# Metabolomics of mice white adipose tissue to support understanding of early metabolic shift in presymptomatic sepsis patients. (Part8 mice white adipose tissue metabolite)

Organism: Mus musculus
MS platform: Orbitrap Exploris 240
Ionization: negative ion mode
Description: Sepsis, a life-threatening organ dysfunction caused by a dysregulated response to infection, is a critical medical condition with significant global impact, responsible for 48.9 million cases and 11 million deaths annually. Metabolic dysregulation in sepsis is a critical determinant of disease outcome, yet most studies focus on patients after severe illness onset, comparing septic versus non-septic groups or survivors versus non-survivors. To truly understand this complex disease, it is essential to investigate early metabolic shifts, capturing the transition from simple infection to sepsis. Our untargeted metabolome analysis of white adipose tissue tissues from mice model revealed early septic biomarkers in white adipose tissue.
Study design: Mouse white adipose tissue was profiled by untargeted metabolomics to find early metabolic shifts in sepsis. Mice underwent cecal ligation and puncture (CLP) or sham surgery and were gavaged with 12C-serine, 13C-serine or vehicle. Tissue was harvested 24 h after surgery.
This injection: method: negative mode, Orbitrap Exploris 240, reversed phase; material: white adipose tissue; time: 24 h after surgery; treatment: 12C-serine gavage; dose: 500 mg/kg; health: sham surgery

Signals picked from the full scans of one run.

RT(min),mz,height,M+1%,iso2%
12.00,203.074,2.8e4,-,-
12.01,260.902,3.2e4,-,-
12.01,204.897,3.0e4,-,-
12.02,463.891,3.8e4,-,-
12.02,187.873,3.8e4,-,-
12.02,455.787,3.7e4,-,-
12.03,154.974,3.3e4,-,-
12.04,212.921,5.4e4,-,-
12.04,748.724,3.9e4,-,-
12.04,450.843,3.8e4,-,-
12.04,356.129,3.8e4,-,-
12.06,100.953,3.6e4,-,-
12.06,123.911,3.2e4,-,-
12.07,205.014,6.2e4,-,-
12.07,208.977,2.7e4,-,-
12.08,462.877,6.6e4,-,-
12.08,101.981,3.8e4,-,-
12.08,372.900,3.4e4,-,-
12.08,306.859,3.3e4,-,-
12.08,480.793,3.2e4,-,-
12.08,312.837,3.2e4,-,-
12.08,340.203,3.0e4,-,-
12.09,132.923,3.5e4,-,-
12.10,219.951,1.1e5,-,-
12.10,288.936,4.3e4,-,-
12.10,324.846,3.6e4,-,-
12.10,117.000,3.4e4,-,-
12.10,482.811,2.7e4,-,-
12.11,131.944,5.0e4,-,-
12.11,235.827,4.4e4,-,-
12.11,142.929,4.3e4,-,-
12.11,171.947,3.8e4,-,-
12.11,488.779,3.5e4,-,-
12.11,141.936,3.5e4,-,-
12.11,86.947,3.2e4,-,-
12.12,178.904,4.1e4,-,-
12.12,305.870,4.0e4,-,-
12.12,778.711,4.0e4,-,-
12.12,606.787,3.5e4,-,-
12.12,221.842,3.3e4,-,-
12.12,189.940,3.0e4,-,-
12.13,357.922,4.0e4,-,-
12.13,130.984,3.5e4,-,-
12.13,202.929,3.3e4,-,-
12.13,507.875,2.8e4,-,-
12.14,223.901,1.3e5,-,-
12.14,119.033,3.6e4,-,-
12.14,451.808,3.5e4,-,-
12.15,320.834,3.9e4,-,-
12.15,669.750,3.7e4,-,-
12.15,611.718,3.1e4,-,-
12.15,483.792,3.1e4,-,-
12.16,488.808,3.9e4,-,-
12.16,630.764,3.2e4,-,-
12.16,466.796,3.0e4,-,-
12.18,606.039,4.6e4,-,-
12.18,181.908,3.0e4,-,-
12.18,472.812,2.8e4,-,-
12.19,214.926,3.7e4,-,-
12.19,616.767,3.1e4,-,-
12.19,744.784,2.8e4,-,-
12.20,166.994,3.8e4,-,-
12.21,102.934,8.3e4,-,-
12.21,690.750,4.2e4,-,-
12.21,519.778,3.7e4,-,-
12.21,667.704,3.5e4,-,-
12.21,417.849,3.5e4,-,-
12.21,538.826,3.2e4,-,-
12.21,246.908,3.1e4,-,-
12.21,321.872,2.9e4,-,-
12.22,496.790,4.4e4,-,-
12.22,203.074,2.8e4,-,-
12.23,406.862,4.7e4,-,-
12.23,348.839,3.8e4,-,-
12.23,407.879,3.7e4,-,-
12.23,557.871,3.0e4,-,-
12.23,105.017,2.8e4,-,-
12.24,204.974,3.6e4,-,-
12.24,450.842,3.2e4,-,-
12.24,335.881,2.9e4,-,-
12.25,328.891,3.1e4,-,-
12.26,223.901,1.3e5,-,-
12.26,343.893,3.8e4,-,-
12.26,477.779,3.5e4,-,-
12.26,437.814,3.5e4,-,-
12.26,271.874,3.2e4,-,-
12.26,488.779,3.0e4,-,-
12.27,304.915,4.1e4,-,-
12.27,251.915,3.7e4,-,-
12.28,256.921,3.4e4,-,-
12.28,591.762,3.4e4,-,-
12.28,357.922,3.4e4,-,-
12.30,550.800,3.0e4,-,-
12.30,603.795,2.8e4,-,-
12.31,219.951,1.0e5,-,-
12.32,223.951,3.8e4,-,-
12.32,147.942,3.2e4,-,-
12.32,182.902,3.2e4,-,-
12.32,766.694,3.2e4,-,-
12.32,146.884,3.1e4,-,-
12.32,100.953,2.7e4,-,-
12.33,166.994,3.8e4,-,-
12.33,306.908,2.8e4,-,-
12.34,320.834,4.5e4,-,-
12.34,483.792,3.4e4,-,-
12.34,132.923,3.4e4,-,-
12.34,290.890,3.2e4,-,-
12.35,191.932,5.3e4,-,-
12.35,278.890,3.9e4,-,-
12.35,398.887,3.3e4,-,-
12.35,162.934,3.1e4,-,-
12.35,522.776,2.9e4,-,-
12.36,176.949,4.5e4,-,-
12.36,104.929,4.3e4,-,-
12.36,451.808,3.6e4,-,-
12.36,860.677,3.5e4,-,-
12.36,330.899,3.3e4,-,-
12.36,397.139,2.8e4,-,-
12.37,790.696,3.3e4,-,-
12.37,414.851,3.2e4,-,-
12.37,186.934,2.8e4,-,-
12.38,218.952,4.9e4,-,-
12.38,748.724,4.2e4,-,-
12.38,216.870,3.5e4,-,-
12.38,191.946,3.4e4,-,-
12.39,617.768,4.3e4,-,-
12.39,557.871,3.3e4,-,-
12.39,228.897,3.1e4,-,-
12.39,517.779,3.1e4,-,-
12.39,236.920,2.8e4,-,-
12.41,102.934,9.2e4,-,-
12.41,464.164,7.1e4,-,-
12.41,404.954,3.4e4,-,-
12.41,394.817,3.4e4,-,-
12.41,114.949,3.1e4,-,-
12.41,186.114,3.1e4,-,-
12.41,123.911,2.9e4,-,-
12.41,214.926,2.7e4,-,-
12.42,454.135,4.2e4,-,-
12.42,493.819,2.9e4,-,-
12.42,193.997,2.7e4,-,-
12.43,515.823,5.1e4,-,-
12.43,312.837,5.0e4,-,-
12.43,83.931,4.6e4,-,-
12.43,284.878,4.2e4,-,-
12.43,174.952,4.0e4,-,-
12.43,327.906,3.2e4,-,-
12.43,456.132,3.1e4,-,-
12.43,165.894,3.1e4,-,-
12.43,244.884,2.8e4,-,-
12.44,206.855,4.7e4,-,-
12.44,318.798,4.5e4,-,-
12.44,155.897,4.4e4,-,-
12.44,340.203,3.2e4,-,-
12.44,678.797,3.0e4,-,-
12.44,314.848,2.7e4,-,-
12.45,102.933,7.3e4,-,-
12.45,462.878,7.2e4,-,-
12.45,672.780,4.5e4,-,-
12.45,582.881,3.6e4,-,-
12.45,488.780,3.5e4,-,-
12.46,156.895,3.9e4,-,-
12.46,579.813,3.0e4,-,-
12.46,285.853,2.7e4,-,-
12.47,157.863,3.4e4,-,-
12.47,173.876,2.8e4,-,-
12.48,174.961,2.8e4,-,-
12.49,246.908,4.1e4,-,-
12.49,181.907,3.2e4,-,-
12.49,407.879,3.2e4,-,-
12.49,201.867,3.1e4,-,-
12.50,147.939,3.9e4,-,-
12.50,319.890,3.6e4,-,-
12.51,102.934,7.0e4,-,-
12.51,403.849,3.3e4,-,-
12.51,624.707,3.2e4,-,-
12.51,168.836,3.2e4,-,-
12.51,208.977,3.0e4,-,-
12.53,538.827,3.8e4,-,-
12.53,343.893,3.4e4,-,-
12.53,318.891,3.2e4,-,-
12.53,766.695,2.9e4,-,-
12.54,126.874,4.8e4,-,-
12.54,238.858,3.9e4,-,-
12.54,535.807,3.8e4,-,-
12.54,483.792,3.6e4,-,-
12.55,130.984,3.3e4,-,-
12.55,256.868,3.3e4,-,-
12.55,214.926,3.1e4,-,-
12.55,452.923,2.9e4,-,-
12.56,450.843,3.7e4,-,-
12.56,384.874,3.6e4,-,-
12.56,357.922,3.2e4,-,-
12.56,522.776,3.2e4,-,-
12.56,203.074,3.1e4,-,-
12.57,219.951,9.7e4,-,-
12.57,690.750,3.8e4,-,-
12.57,363.882,3.4e4,-,-
12.57,141.936,3.3e4,-,-
12.57,256.955,2.9e4,-,-
